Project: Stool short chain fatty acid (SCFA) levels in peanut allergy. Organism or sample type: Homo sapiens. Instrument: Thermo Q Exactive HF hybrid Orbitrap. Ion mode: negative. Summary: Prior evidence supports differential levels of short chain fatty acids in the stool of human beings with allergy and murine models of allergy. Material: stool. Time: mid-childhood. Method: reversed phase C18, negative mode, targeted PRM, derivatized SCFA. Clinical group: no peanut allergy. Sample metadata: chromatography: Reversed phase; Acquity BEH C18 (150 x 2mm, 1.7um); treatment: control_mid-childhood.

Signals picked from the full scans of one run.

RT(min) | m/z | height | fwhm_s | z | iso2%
4.09 | 387.8348 | 2.0e4 | 6 | - | -
4.09 | 248.9222 | 1.8e4 | 7 | - | -
4.09 | 408.8486 | 1.6e4 | 6 | - | -
4.09 | 303.8969 | 1.5e4 | 5 | - | -
4.09 | 213.8875 | 1.3e4 | 19 | - | -
4.09 | 335.8815 | 1.2e4 | 3 | - | -
4.09 | 234.9343 | 1.2e4 | 6 | - | -
4.09 | 229.9526 | 1.1e4 | 3 | - | -
4.09 | 237.9078 | 1.0e4 | 13 | - | -
4.09 | 469.8706 | 1.0e4 | 5 | - | -
4.09 | 300.9098 | 9.3e3 | 4 | - | -
4.09 | 219.8626 | 3.4e4 | 14 | - | -
4.09 | 223.9024 | 2.3e4 | 6 | - | -
4.09 | 237.8882 | 1.9e4 | 8 | - | -
4.09 | 484.8352 | 1.9e4 | 9 | - | -
4.09 | 353.8574 | 1.6e4 | 4 | - | -
4.09 | 195.9068 | 1.6e4 | 8 | - | -
4.09 | 455.8224 | 1.5e4 | 6 | - | -
4.09 | 351.9015 | 1.5e4 | 39 | - | -
4.09 | 177.9405 | 1.4e4 | 11 | - | -
4.09 | 345.8946 | 8.8e3 | 8 | - | -
4.10 | 265.9111 | 2.2e4 | 21 | - | -
4.10 | 282.9542 | 1.8e4 | 18 | - | -
4.10 | 435.8949 | 1.6e4 | 8 | - | -
4.10 | 319.8898 | 1.3e4 | 11 | - | -
4.10 | 218.9704 | 9.5e3 | 3 | - | -
4.10 | 365.8899 | 1.6e4 | 3 | - | -
4.10 | 225.9157 | 1.2e4 | 38 | - | -
4.10 | 433.8378 | 8.4e3 | 2 | - | -
4.10 | 414.8533 | 8.2e3 | 2 | - | -
4.11 | 325.9071 | 1.9e4 | 11 | - | -
4.11 | 207.9847 | 1.8e4 | 3 | - | -
4.11 | 276.9227 | 1.4e4 | 19 | - | -
4.11 | 299.9914 | 1.3e4 | 4 | - | -
4.11 | 266.9098 | 1.1e4 | 12 | - | -
4.11 | 159.9463 | 9.2e3 | 5 | - | -
4.11 | 384.8581 | 9.1e3 | 7 | - | -
4.11 | 235.9911 | 2.5e4 | 3 | - | -
4.11 | 318.8757 | 2.1e4 | 11 | - | -
4.11 | 255.8224 | 2.1e4 | 15 | - | -
4.11 | 174.9968 | 2.1e4 | 3 | - | -
4.11 | 181.0163 | 9.7e3 | 1 | - | -
4.11 | 316.9068 | 9.7e3 | 2 | - | -
4.11 | 262.9209 | 9.5e3 | 1 | - | -
4.11 | 182.9882 | 8.9e3 | 4 | - | -
4.11 | 387.8770 | 8.4e3 | 5 | - | -
4.11 | 389.8303 | 7.9e3 | 3 | - | -
4.12 | 279.9552 | 2.4e4 | 46 | - | -
4.12 | 420.8602 | 2.3e4 | 23 | - | -
4.12 | 321.9432 | 1.9e4 | 24 | - | -
4.12 | 166.0137 | 1.0e4 | 2 | - | -
4.12 | 305.9004 | 1.0e4 | 2 | - | -
4.12 | 332.9328 | 8.7e3 | 2 | - | -
4.12 | 458.8628 | 2.7e4 | 9 | - | -
4.12 | 213.8731 | 2.1e4 | 12 | - | -
4.12 | 309.8801 | 2.0e4 | 30 | - | -
4.12 | 247.9628 | 1.8e4 | 41 | - | -
4.12 | 297.9252 | 1.3e4 | 6 | - | -
4.12 | 236.9124 | 9.1e3 | 5 | - | -
4.12 | 263.9157 | 8.7e3 | 2 | - | -
4.13 | 235.8620 | 2.5e4 | 3 | - | -
4.13 | 369.8615 | 2.1e4 | 30 | - | -
4.13 | 322.8638 | 8.9e3 | 2 | - | -
4.13 | 288.9150 | 8.7e3 | 5 | - | -
4.13 | 277.9233 | 8.4e3 | 9 | - | -
4.13 | 483.7985 | 7.0e3 | 2 | - | -
4.13 | 265.8514 | 3.3e4 | 17 | - | -
4.13 | 267.8485 | 2.4e4 | 21 | - | -
4.13 | 286.9087 | 2.3e4 | 67 | - | -
4.13 | 255.9512 | 2.3e4 | 29 | - | -
4.13 | 405.8769 | 2.2e4 | 23 | - | -
4.13 | 174.9145 | 2.2e4 | 3 | - | -
4.13 | 190.8815 | 7.6e3 | 1 | - | -
4.13 | 166.9428 | 7.2e3 | 2 | - | -
4.13 | 283.9138 | 2.8e4 | 62 | - | -
4.13 | 398.8875 | 2.3e4 | 15 | - | -
4.13 | 229.8744 | 1.7e4 | 58 | - | -
4.13 | 184.8894 | 1.0e4 | 44 | - | -
4.13 | 169.0865 | 1.0e4 | 27 | - | -
4.13 | 386.8632 | 1.0e4 | 11 | - | -
4.13 | 215.9048 | 9.2e3 | 3 | - | -
4.13 | 279.9024 | 8.4e3 | 2 | - | -
4.13 | 288.9371 | 8.2e3 | 2 | - | -
4.13 | 341.8666 | 7.2e3 | 3 | - | -
4.14 | 241.8923 | 3.2e4 | 35 | - | -
4.14 | 464.8794 | 1.7e4 | 19 | - | -
4.14 | 495.8471 | 1.3e4 | 17 | - | -
4.14 | 190.9492 | 6.9e3 | 3 | - | -
4.14 | 307.8911 | 2.8e4 | 54 | - | -
4.14 | 353.8570 | 1.3e4 | 4 | - | -
4.14 | 329.9078 | 1.2e4 | 13 | - | -
4.14 | 202.9608 | 9.7e3 | 21 | - | -
4.14 | 240.9032 | 8.5e3 | 2 | - | -
4.15 | 403.8793 | 2.1e4 | 44 | - | -
4.15 | 287.9131 | 6.9e3 | 1 | - | -
4.16 | 315.8644 | 1.7e4 | 34 | - | -
4.16 | 249.9195 | 1.6e4 | 25 | - | -
4.16 | 283.9547 | 8.0e3 | 2 | - | -
4.16 | 399.9206 | 2.1e4 | 65 | - | -
4.16 | 248.9097 | 6.4e3 | 2 | - | -
4.17 | 411.8945 | 2.4e4 | 24 | - | -
4.17 | 277.8772 | 2.2e4 | 46 | - | -
4.17 | 257.8196 | 2.2e4 | 13 | - | -
4.17 | 277.9147 | 2.0e4 | 65 | - | -
4.17 | 291.8657 | 1.5e4 | 19 | - | -
4.17 | 167.8362 | 9.3e3 | 13 | - | -
4.17 | 203.8443 | 8.1e3 | 5 | - | -
4.17 | 281.8554 | 8.1e3 | 22 | - | -
4.17 | 174.9334 | 7.0e3 | 3 | - | -
4.17 | 235.9908 | 2.4e4 | 7 | - | -
4.17 | 369.9063 | 2.3e4 | 15 | - | -
4.17 | 174.9968 | 2.2e4 | 7 | - | -
4.17 | 492.8067 | 1.6e4 | 12 | - | -
4.17 | 207.9845 | 1.6e4 | 7 | - | -
4.17 | 172.9820 | 1.5e4 | 13 | - | -
4.17 | 413.8901 | 1.4e4 | 26 | - | -
4.17 | 181.0161 | 1.2e4 | 11 | - | -
4.17 | 254.9268 | 8.9e3 | 3 | - | -
4.17 | 177.8444 | 7.5e3 | 2 | - | -
4.17 | 226.8978 | 7.3e3 | 2 | - | -
4.17 | 374.8474 | 5.6e3 | 2 | - | -
4.17 | 259.9098 | 2.8e4 | 32 | - | -
4.17 | 388.8920 | 1.7e4 | 25 | - | -
4.17 | 489.8720 | 1.0e4 | 7 | - | -
4.17 | 294.8857 | 1.0e4 | 2 | - | -
4.17 | 320.8715 | 9.3e3 | 7 | - | -
4.17 | 326.8804 | 9.0e3 | 4 | - | -
4.17 | 216.8719 | 7.8e3 | 2 | - | -
4.17 | 192.8902 | 7.0e3 | 3 | - | -
4.18 | 207.0510 | 9.4e3 | 31 | - | -
4.18 | 272.9547 | 9.2e3 | 8 | - | -
4.18 | 181.9171 | 8.7e3 | 2 | - | -
4.18 | 332.8975 | 8.6e3 | 3 | - | -
4.18 | 411.8557 | 7.9e3 | 4 | - | -
4.18 | 231.8714 | 7.1e3 | 2 | - | -
4.18 | 425.8460 | 7.0e3 | 3 | - | -
4.18 | 283.9474 | 1.4e4 | 14 | - | -
4.18 | 223.9020 | 1.2e4 | 1 | - | -
4.18 | 248.9223 | 1.0e4 | 3 | - | -
4.19 | 314.9247 | 7.3e3 | 2 | - | -
4.19 | 367.8157 | 6.6e3 | 1 | - | -
4.19 | 267.8874 | 1.5e4 | 25 | - | -
4.19 | 297.9252 | 8.6e3 | 5 | - | -
4.19 | 332.9328 | 7.7e3 | 5 | - | -
4.19 | 195.0602 | 7.0e3 | 3 | - | -
4.20 | 235.9626 | 2.0e4 | 23 | - | -
4.20 | 223.9022 | 1.7e4 | 3 | - | -
4.20 | 489.8306 | 1.5e4 | 26 | - | -
4.20 | 211.9080 | 9.2e3 | 11 | - | -
4.20 | 389.8925 | 8.1e3 | 2 | - | -
4.20 | 345.8649 | 8.0e3 | 10 | - | -
4.20 | 396.8827 | 7.4e3 | 3 | - | -
4.20 | 327.8603 | 7.1e3 | 3 | - | -
4.21 | 187.0972 | 1.0e4 | 59 | - | -
4.21 | 287.9063 | 1.8e4 | 59 | - | -
4.21 | 159.8862 | 9.4e3 | 12 | - | -
4.21 | 169.8333 | 8.5e3 | 4 | - | -
4.21 | 222.9063 | 7.6e3 | 3 | - | -
4.21 | 189.0166 | 7.4e3 | 4 | - | -
4.21 | 190.9492 | 6.8e3 | 4 | - | -
4.22 | 359.8534 | 1.1e4 | 23 | - | -
4.22 | 246.1642 | 8.1e3 | 4 | - | -
4.22 | 312.9360 | 7.9e3 | 4 | - | -
4.23 | 343.8677 | 2.3e4 | 52 | - | -
4.23 | 166.0140 | 1.2e4 | 7 | - | -
4.23 | 254.9268 | 9.6e3 | 21 | - | -
4.23 | 387.8763 | 7.9e3 | 3 | - | -
4.23 | 342.9482 | 6.6e3 | 5 | - | -
4.23 | 383.8522 | 8.7e3 | 25 | - | -
4.23 | 453.8219 | 6.9e3 | 4 | - | -
4.23 | 265.9283 | 6.0e3 | 3 | - | -
4.24 | 292.9095 | 2.9e4 | 28 | - | -
4.24 | 237.9248 | 1.3e4 | 50 | - | -
4.24 | 182.9882 | 8.3e3 | 8 | - | -
4.24 | 215.9265 | 7.7e3 | 4 | - | -
4.24 | 436.8783 | 7.3e3 | 2 | - | -
4.24 | 443.8664 | 2.8e4 | 66 | - | -
4.24 | 334.9120 | 2.7e4 | 128 | - | -
4.24 | 174.9143 | 2.3e4 | 5 | - | -
4.24 | 316.9067 | 1.2e4 | 89 | - | -
4.24 | 180.9295 | 1.2e4 | 9 | - | -
4.24 | 163.0395 | 1.1e4 | 25 | - | -
4.24 | 199.0022 | 8.8e3 | 15 | - | -
4.24 | 391.8888 | 6.4e3 | 3 | - | -
4.25 | 327.8977 | 1.1e4 | 23 | - | -
4.25 | 353.8569 | 1.1e4 | 2 | - | -
4.25 | 396.8827 | 9.9e3 | 43 | - | -
4.25 | 222.9617 | 8.2e3 | 4 | - | -
4.25 | 203.8443 | 7.7e3 | 6 | - | -
4.25 | 242.8768 | 6.3e3 | 2 | - | -
4.25 | 295.9059 | 1.2e4 | 18 | - | -
4.25 | 192.9708 | 9.1e3 | 25 | - | -
4.25 | 414.8292 | 8.1e3 | 3 | - | -
4.25 | 210.9299 | 7.3e3 | 8 | - | -
4.25 | 169.9070 | 6.5e3 | 3 | - | -
4.25 | 171.9406 | 5.8e3 | 2 | - | -
4.26 | 339.9120 | 1.6e4 | 2 | - | -
4.26 | 402.8996 | 8.9e3 | 37 | - | -
4.26 | 271.9023 | 8.5e3 | 35 | - | -
4.26 | 284.9548 | 7.9e3 | 3 | - | -
4.26 | 155.0343 | 5.9e3 | 3 | - | -
4.26 | 319.1166 | 1.4e4 | 4 | - | -
4.26 | 166.9428 | 8.5e3 | 12 | - | -
4.26 | 236.9552 | 7.3e3 | 2 | - | -
4.26 | 421.8434 | 1.3e4 | 34 | - | -
4.26 | 389.8925 | 6.1e3 | 3 | - | -
4.27 | 384.8757 | 7.4e3 | 2 | - | -
4.27 | 151.0118 | 6.0e3 | 3 | - | -
4.27 | 297.9250 | 6.9e3 | 2 | - | -
4.28 | 248.9002 | 3.0e4 | 103 | - | -
4.28 | 174.9969 | 2.5e4 | 6 | - | -
4.28 | 235.9908 | 2.3e4 | 6 | - | -
4.28 | 154.9180 | 2.2e4 | 85 | - | -
4.28 | 207.9846 | 1.4e4 | 6 | - | -
4.28 | 417.9259 | 1.3e4 | 16 | - | -
4.28 | 166.0138 | 1.0e4 | 2 | - | -
4.28 | 254.9419 | 9.2e3 | 15 | - | -
4.28 | 316.8970 | 7.8e3 | 6 | - | -
4.28 | 169.0113 | 7.1e3 | 3 | - | -
4.28 | 328.8955 | 1.7e4 | 17 | - | -
4.28 | 199.9394 | 1.1e4 | 41 | - | -
4.28 | 189.0530 | 8.7e3 | 5 | - | -
4.28 | 243.0114 | 6.7e3 | 2 | - | -
4.29 | 365.8900 | 1.8e4 | 11 | - | -
4.29 | 234.7617 | 1.0e4 | 14 | - | -
4.29 | 168.9056 | 7.4e3 | 5 | - | -
4.29 | 303.9326 | 7.1e3 | 3 | - | -
4.29 | 293.8854 | 2.9e4 | 66 | - | -
4.29 | 339.9118 | 1.3e4 | 2 | - | -
4.29 | 489.8720 | 1.0e4 | 17 | - | -
4.29 | 353.8569 | 9.4e3 | 5 | - | -
4.29 | 184.8968 | 7.9e3 | 2 | - | -
4.29 | 312.9360 | 7.3e3 | 1 | - | -
4.29 | 189.9567 | 6.3e3 | 3 | - | -
4.30 | 181.9372 | 1.4e4 | 64 | - | -
4.30 | 332.8974 | 8.3e3 | 6 | - | -
4.30 | 181.9467 | 7.9e3 | 10 | - | -
4.30 | 184.0247 | 6.7e3 | 4 | - | -
4.31 | 305.9182 | 1.9e4 | 98 | - | -
4.31 | 166.0138 | 1.1e4 | 2 | - | -
4.31 | 447.8278 | 6.8e3 | 4 | - | -
4.31 | 354.8587 | 6.1e3 | 3 | - | -
4.31 | 353.8573 | 1.0e4 | 7 | - | -
4.31 | 264.8728 | 7.3e3 | 6 | - | -
4.31 | 174.9148 | 2.4e4 | 4 | - | -
4.31 | 437.8492 | 1.9e4 | 68 | - | -
4.31 | 406.2582 | 1.7e4 | 4 | - | -
4.31 | 339.9110 | 1.3e4 | 3 | - | -
4.31 | 180.8121 | 8.6e3 | 2 | - | -
4.31 | 209.9292 | 7.0e3 | 4 | - | -
4.31 | 387.8769 | 7.0e3 | 4 | - | -
4.31 | 486.8344 | 7.0e3 | 2 | - | -
4.31 | 223.9181 | 6.8e3 | 4 | - | -
4.31 | 337.8947 | 6.5e3 | 2 | - | -
4.31 | 201.8949 | 6.0e3 | 2 | - | -
4.32 | 300.9325 | 1.1e4 | 52 | - | -
4.32 | 301.0312 | 9.1e3 | 82 | - | -
4.32 | 332.9328 | 8.2e3 | 17 | - | -
4.32 | 226.9003 | 7.6e3 | 6 | - | -
4.32 | 423.8437 | 6.5e3 | 1 | - | -
4.32 | 158.0816 | 6.1e3 | 2 | - | -
4.33 | 198.9217 | 9.8e3 | 4 | - | -
4.33 | 151.0394 | 9.8e3 | 42 | - | -
4.33 | 281.0897 | 7.9e3 | 2 | - | -
4.33 | 182.9456 | 7.5e3 | 2 | - | -
4.33 | 319.8896 | 7.4e3 | 3 | - | -
4.33 | 342.9482 | 7.0e3 | 7 | - | -
4.33 | 185.1179 | 6.6e3 | 2 | - | -
4.33 | 287.9132 | 6.5e3 | 3 | - | -
4.33 | 438.8745 | 6.4e3 | 4 | - | -
4.33 | 242.8767 | 6.3e3 | 3 | - | -
4.33 | 278.9715 | 9.3e3 | 3 | - | -
4.33 | 423.8504 | 7.6e3 | 2 | - | -
4.33 | 433.8377 | 6.8e3 | 4 | - | -
4.33 | 231.8540 | 6.4e3 | 3 | - | -
4.33 | 154.9459 | 6.4e3 | 2 | - | -
4.33 | 420.9078 | 5.9e3 | 3 | - | -
4.34 | 178.9937 | 8.4e3 | 69 | - | -
4.34 | 475.8608 | 7.6e3 | 2 | - | -
4.34 | 256.9374 | 7.4e3 | 2 | - | -
4.34 | 406.8474 | 5.2e3 | 2 | - | -
4.34 | 159.8862 | 1.1e4 | 7 | - | -
4.34 | 329.9077 | 8.9e3 | 2 | - | -
4.34 | 301.8785 | 8.4e3 | 7 | - | -
4.34 | 240.9031 | 7.7e3 | 3 | - | -
4.34 | 171.9406 | 7.5e3 | 4 | - | -
4.34 | 170.8327 | 6.1e3 | 1 | - | -
4.35 | 366.8882 | 1.1e4 | 14 | - | -
4.35 | 166.0138 | 9.3e3 | 3 | - | -
4.35 | 236.9124 | 7.4e3 | 5 | - | -
4.35 | 360.9751 | 5.9e3 | 4 | - | -
4.35 | 303.9504 | 1.4e4 | 27 | - | -
4.35 | 369.9224 | 1.3e4 | 33 | - | -
4.35 | 283.9298 | 1.3e4 | 34 | - | -
4.35 | 355.8940 | 9.8e3 | 58 | - | -
4.35 | 336.1685 | 7.2e3 | 3 | - | -
4.36 | 186.9336 | 8.5e3 | 13 | - | -
4.36 | 267.9092 | 8.3e3 | 3 | - | -
4.36 | 194.9328 | 7.0e3 | 4 | - | -
4.36 | 358.8204 | 6.6e3 | 1 | - | -
4.36 | 232.7641 | 1.3e4 | 30 | - | -
4.36 | 164.0347 | 7.9e3 | 9 | - | -
4.36 | 243.0108 | 7.3e3 | 13 | - | -
4.37 | 174.9966 | 2.4e4 | 14 | - | -
4.37 | 207.9842 | 1.3e4 | 13 | - | -
4.37 | 415.8674 | 1.2e4 | 48 | - | -
4.37 | 194.9884 | 1.1e4 | 91 | - | -
4.37 | 182.9455 | 9.1e3 | 2 | - | -
4.37 | 185.0428 | 7.9e3 | 11 | - | -
4.37 | 219.8455 | 7.1e3 | 6 | - | -
4.37 | 180.9122 | 1.1e4 | 55 | - | -
4.37 | 248.9097 | 7.6e3 | 11 | - | -
4.37 | 154.9459 | 6.7e3 | 3 | - | -
4.37 | 363.9057 | 6.2e3 | 3 | - | -
4.38 | 320.9043 | 1.9e4 | 61 | - | -
4.38 | 156.9151 | 1.0e4 | 33 | - | -
4.38 | 324.9088 | 8.4e3 | 25 | - | -
4.38 | 215.9265 | 6.9e3 | 3 | - | -
4.38 | 190.9751 | 5.8e3 | 3 | - | -
4.38 | 437.8147 | 5.6e3 | 3 | - | -
4.38 | 339.9124 | 1.7e4 | 7 | - | -
4.38 | 196.9467 | 1.2e4 | 24 | - | -
4.38 | 207.8791 | 1.1e4 | 1 | - | -
4.38 | 294.9154 | 1.1e4 | 32 | - | -
4.38 | 180.9306 | 9.4e3 | 2 | - | -
4.38 | 174.9335 | 7.5e3 | 4 | - | -
4.38 | 486.8342 | 6.1e3 | 4 | - | -
4.39 | 199.8993 | 2.5e4 | 4 | - | -
4.39 | 384.8632 | 6.4e3 | 3 | - | -
4.39 | 324.9432 | 5.6e3 | 2 | - | -
4.39 | 345.9024 | 3.0e4 | 64 | - | -
4.39 | 377.8583 | 1.4e4 | 43 | - | -
4.39 | 174.0016 | 1.0e4 | 64 | - | -
4.39 | 282.8802 | 8.4e3 | 25 | - | -
4.39 | 180.8127 | 8.3e3 | 7 | - | -
4.39 | 389.8924 | 6.7e3 | 2 | - | -
4.39 | 240.9030 | 5.4e3 | 2 | - | -
4.40 | 174.9153 | 2.3e4 | 4 | - | -
4.40 | 154.9275 | 1.6e4 | 26 | - | -
4.40 | 276.9225 | 1.2e4 | 6 | - | -
4.40 | 168.9233 | 7.9e3 | 7 | - | -
4.40 | 401.9263 | 7.0e3 | 4 | - | -
4.40 | 387.8764 | 6.3e3 | 3 | - | -
4.40 | 244.8883 | 6.2e3 | 4 | - | -
4.40 | 155.8735 | 6.1e3 | 2 | - | -
4.41 | 284.9548 | 8.9e3 | 10 | - | -
4.41 | 387.8347 | 7.2e3 | 7 | - | -
4.41 | 228.9942 | 7.1e3 | 3 | - | -
4.41 | 159.8594 | 6.6e3 | 3 | - | -
4.41 | 358.8204 | 5.9e3 | 3 | - | -
4.41 | 187.9341 | 5.5e3 | 3 | - | -
4.41 | 292.9873 | 2.0e4 | 45 | - | -
4.41 | 354.8964 | 8.6e3 | 20 | - | -
4.41 | 167.8362 | 7.5e3 | 8 | - | -
4.41 | 363.8766 | 7.4e3 | 6 | - | -
4.41 | 384.8759 | 7.3e3 | 8 | - | -
4.41 | 154.9230 | 5.8e3 | 3 | - | -
4.42 | 365.8899 | 1.5e4 | 7 | - | -
4.42 | 277.9371 | 9.3e3 | 22 | - | -
4.42 | 285.1713 | 8.8e3 | 2 | - | -
4.42 | 207.9760 | 7.6e3 | 4 | - | -
4.42 | 211.9080 | 7.6e3 | 5 | - | -
4.42 | 250.8845 | 6.1e3 | 2 | - | -
4.42 | 215.9050 | 6.0e3 | 2 | - | -
4.42 | 283.9548 | 5.9e3 | 4 | - | -
4.42 | 216.8708 | 5.7e3 | 2 | - | -
4.42 | 199.8994 | 2.5e4 | 1 | - | -
4.42 | 496.2327 | 1.2e4 | 8 | - | -
4.42 | 189.0530 | 1.0e4 | 22 | - | -
4.42 | 166.0135 | 8.6e3 | 3 | - | -
4.42 | 267.9092 | 7.8e3 | 2 | - | -
4.42 | 236.9124 | 7.5e3 | 3 | - | -
4.42 | 180.0411 | 6.9e3 | 5 | - | -
4.42 | 182.9456 | 6.3e3 | 2 | - | -
4.42 | 353.8575 | 9.6e3 | 4 | - | -
4.43 | 168.9055 | 1.3e4 | 14 | - | -
4.43 | 162.9819 | 7.0e3 | 4 | - | -
4.43 | 351.9176 | 6.2e3 | 3 | - | -
4.43 | 209.9292 | 6.0e3 | 5 | - | -
4.44 | 286.9703 | 2.5e4 | 64 | - | -
4.44 | 203.8442 | 6.0e3 | 5 | - | -
4.44 | 199.8994 | 2.7e4 | 5 | - | -
4.44 | 180.8125 | 7.9e3 | 2 | - | -
4.44 | 324.9432 | 6.3e3 | 2 | - | -
4.45 | 235.9905 | 2.4e4 | 14 | - | -
4.45 | 230.7665 | 1.2e4 | 19 | - | -
4.45 | 356.9416 | 7.2e3 | 4 | - | -
4.45 | 215.9266 | 6.7e3 | 2 | - | -
4.45 | 341.0899 | 6.1e3 | 5 | - | -
4.45 | 332.9227 | 1.1e4 | 35 | - | -
4.45 | 226.8998 | 9.4e3 | 11 | - | -
4.45 | 166.0138 | 9.3e3 | 2 | - | -
4.45 | 181.0158 | 1.2e4 | 14 | - | -
4.45 | 344.9797 | 6.8e3 | 10 | - | -
4.45 | 169.0113 | 6.8e3 | 3 | - | -
4.45 | 315.9505 | 5.6e3 | 3 | - | -
4.46 | 192.8902 | 7.0e3 | 3 | - | -
4.46 | 228.9942 | 6.5e3 | 5 | - | -
4.46 | 174.9335 | 5.9e3 | 1 | - | -
4.46 | 295.8823 | 1.1e4 | 41 | - | -
